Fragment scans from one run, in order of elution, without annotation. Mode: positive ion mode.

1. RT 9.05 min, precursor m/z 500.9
m/z	relative abundance
115.2	0.12
117.2	1.00
175.3	0.57
233.4	0.32
433.6	0.12
451.6	0.12
465.7	0.11
483.8	0.51
484.8	0.20
500.9	0.11

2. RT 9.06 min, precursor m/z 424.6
m/z	relative abundance
329.5	0.50
347.5	0.50
361.5	0.43
375.5	0.65
389.5	0.66
389.6	0.59
407.6	1.00
407.6	0.56
424.6	0.62
424.7	0.73

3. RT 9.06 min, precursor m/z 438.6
m/z	relative abundance
329.5	0.36
343.5	0.59
361.5	0.43
371.5	0.44
375.6	0.36
389.5	0.75
403.6	0.83
403.6	0.35
421.6	1.00
438.6	0.41

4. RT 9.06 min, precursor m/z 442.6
m/z	relative abundance
333.5	0.43
347.5	0.48
365.5	0.47
375.5	0.53
375.6	0.42
379.6	0.38
393.5	1.00
407.6	0.88
407.6	0.54
425.6	0.82

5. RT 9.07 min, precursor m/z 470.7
m/z	relative abundance
375.6	0.48
393.5	0.49
393.6	0.49
403.6	0.74
421.6	0.82
421.6	1.00
435.6	0.61
435.6	0.91
453.6	0.50
453.7	0.75

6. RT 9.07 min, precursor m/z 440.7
m/z	relative abundance
229.4	1.00
331.5	0.14
345.5	0.21
363.5	0.16
373.5	0.25
391.5	0.19
391.6	0.33
405.6	0.38
423.6	0.22
423.6	0.36

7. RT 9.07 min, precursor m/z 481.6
m/z	relative abundance
81.2	0.11
89.1	0.19
93.2	0.15
127.2	0.47
145.2	0.31
145.2	0.13
159.3	0.14
447.6	0.15
465.6	0.11
481.6	1.00

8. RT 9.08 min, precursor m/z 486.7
m/z	relative abundance
359.5	0.58
373.5	0.40
391.6	0.70
405.6	0.45
419.6	0.93
437.6	0.54
437.6	1.00
451.6	0.89
451.7	0.40
469.7	0.47

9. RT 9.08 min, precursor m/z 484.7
m/z	relative abundance
389.5	0.58
407.6	0.50
417.6	0.68
417.6	0.66
435.6	1.00
435.6	0.60
449.6	0.73
449.7	0.77
467.7	0.65
467.7	0.58

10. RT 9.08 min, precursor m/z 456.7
m/z	relative abundance
329.5	0.50
347.5	0.41
361.5	0.56
375.5	0.39
379.6	0.40
389.5	0.77
407.5	0.43
407.6	1.00
421.6	0.87
439.6	0.75

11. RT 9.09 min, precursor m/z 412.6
m/z	relative abundance
73.1	0.66
145.2	1.00
278.4	0.39
317.5	0.19
335.5	0.19
345.5	0.16
363.5	0.29
377.5	0.23
395.6	0.24
412.6	0.66

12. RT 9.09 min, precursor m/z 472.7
m/z	relative abundance
347.5	0.55
361.5	0.41
365.5	0.40
375.5	0.55
379.6	0.65
393.5	0.40
407.6	0.89
425.6	0.50
425.6	1.00
439.6	0.87

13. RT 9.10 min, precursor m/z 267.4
m/z	relative abundance
93.2	0.17
97.2	0.28
151.2	0.16
151.3	0.18
189.3	0.20
193.3	0.30
207.3	1.00
217.3	0.42
235.4	0.83
267.4	0.76

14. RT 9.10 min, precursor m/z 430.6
m/z	relative abundance
303.4	0.48
321.5	0.51
335.5	0.54
349.5	0.36
353.5	0.42
363.5	0.57
381.5	1.00
395.6	0.65
395.6	0.34
413.6	0.41

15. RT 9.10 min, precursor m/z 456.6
m/z	relative abundance
343.5	0.35
347.5	0.37
361.5	0.49
379.6	0.44
389.5	0.73
407.5	0.54
407.6	0.86
421.6	1.00
439.6	0.47
439.6	0.74

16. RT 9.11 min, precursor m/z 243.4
m/z	relative abundance
57.1	0.45
81.2	0.33
93.2	0.41
95.2	0.41
147.3	0.48
161.3	0.78
165.3	0.71
179.3	0.49
193.3	0.56
243.4	1.00

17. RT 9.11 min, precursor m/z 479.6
m/z	relative abundance
127.2	0.64
145.2	0.42
385.5	0.19
431.6	0.25
445.6	0.28
445.7	0.18
463.7	0.40
479.6	0.48
479.7	1.00
479.7	0.35

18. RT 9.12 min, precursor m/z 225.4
m/z	relative abundance
57.1	0.45
95.1	0.33
95.2	0.39
109.2	1.00
119.2	0.28
137.2	0.43
147.3	0.27
151.2	0.33
165.3	0.35
193.3	0.61

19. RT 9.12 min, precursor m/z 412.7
m/z	relative abundance
73.1	0.65
145.2	1.00
278.4	0.26
317.5	0.17
363.5	0.22
377.5	0.15
377.6	0.15
395.6	0.18
395.6	0.14
412.6	0.36

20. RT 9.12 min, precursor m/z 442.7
m/z	relative abundance
333.5	0.54
347.5	0.57
365.5	0.65
375.5	0.69
375.6	0.47
393.5	1.00
393.6	0.61
407.6	0.78
407.6	0.81
425.6	0.85

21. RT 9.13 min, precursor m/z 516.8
m/z	relative abundance
407.6	0.42
421.6	0.46
421.6	0.48
449.6	0.78
449.7	0.42
467.6	0.58
467.7	1.00
468.7	0.47
481.6	0.54
481.7	0.67

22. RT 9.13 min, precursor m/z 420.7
m/z	relative abundance
73.1	0.09
106.2	0.06
270.5	0.12
288.6	0.87
289.6	0.11
343.5	0.07
385.5	0.05
389.5	0.05
403.6	0.07
420.7	1.00

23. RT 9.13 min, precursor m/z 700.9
m/z	relative abundance
85.1	0.08
103.1	0.47
113.1	1.00
114.1	0.06
131.2	0.07
163.2	0.08
243.3	0.34
261.3	0.07
391.5	0.08
423.5	0.06

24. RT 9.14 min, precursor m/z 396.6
m/z	relative abundance
301.4	0.39
319.5	0.41
329.5	0.59
333.5	0.34
347.5	0.80
361.5	0.57
361.6	0.31
365.5	0.32
379.6	1.00
396.6	0.32

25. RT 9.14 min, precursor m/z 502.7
m/z	relative abundance
173.5	0.55
403.5	0.61
407.6	0.52
435.6	0.95
435.6	0.59
449.7	0.53
453.6	1.00
454.6	0.52
467.7	0.82
467.7	0.61

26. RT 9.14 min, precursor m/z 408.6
m/z	relative abundance
285.4	0.38
313.5	0.45
331.5	0.55
345.5	0.48
359.5	0.67
373.5	0.77
377.5	0.41
391.6	1.00
391.6	0.40
408.6	0.52

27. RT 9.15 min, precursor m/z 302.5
m/z	relative abundance
123.2	0.17
139.2	0.21
171.3	0.14
189.3	0.27
207.3	0.66
217.3	0.28
235.4	0.53
253.4	1.00
271.4	0.27
285.5	0.18

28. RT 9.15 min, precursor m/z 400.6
m/z	relative abundance
245.4	0.46
273.4	0.54
291.4	0.50
305.4	0.68
323.5	0.53
333.5	0.51
351.5	1.00
365.5	0.71
383.5	0.60
400.6	0.60

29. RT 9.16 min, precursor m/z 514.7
m/z	relative abundance
131.2	1.00
419.6	0.26
437.6	0.23
447.6	0.31
447.6	0.31
465.6	0.37
465.7	0.24
479.7	0.34
479.7	0.38
497.7	0.24

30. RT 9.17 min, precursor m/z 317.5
m/z	relative abundance
97.2	0.27
141.2	0.97
159.2	0.26
187.2	0.66
197.3	0.18
239.4	0.16
243.4	1.00
257.4	0.37
285.4	0.17
317.5	0.40

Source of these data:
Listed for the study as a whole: Synechococcus, environmental samples
Acquired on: Orbitrap ID-X
Preparation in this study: Solid-phase extraction (PPL) of marine DOM and algal extracts; LC-MS/MS on Orbitrap ID-X, positive mode, data-dependent MS2.
Study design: Interlaboratory comparison of LC-MS analysis of marine dissolved organic matter and algal extracts. Samples include algal extracts (A), a mixture (M), and dilutions/mixtures thereof, with blanks and QC mixes measured in triplicate in positive mode.
Method: Orbitrap ID-X, positive mode, MS2
Extract: PPL solid-phase extraction
Material: marine dissolved organic matter
Data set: DOM Interlab-LCMS 2021 - lab13
Repository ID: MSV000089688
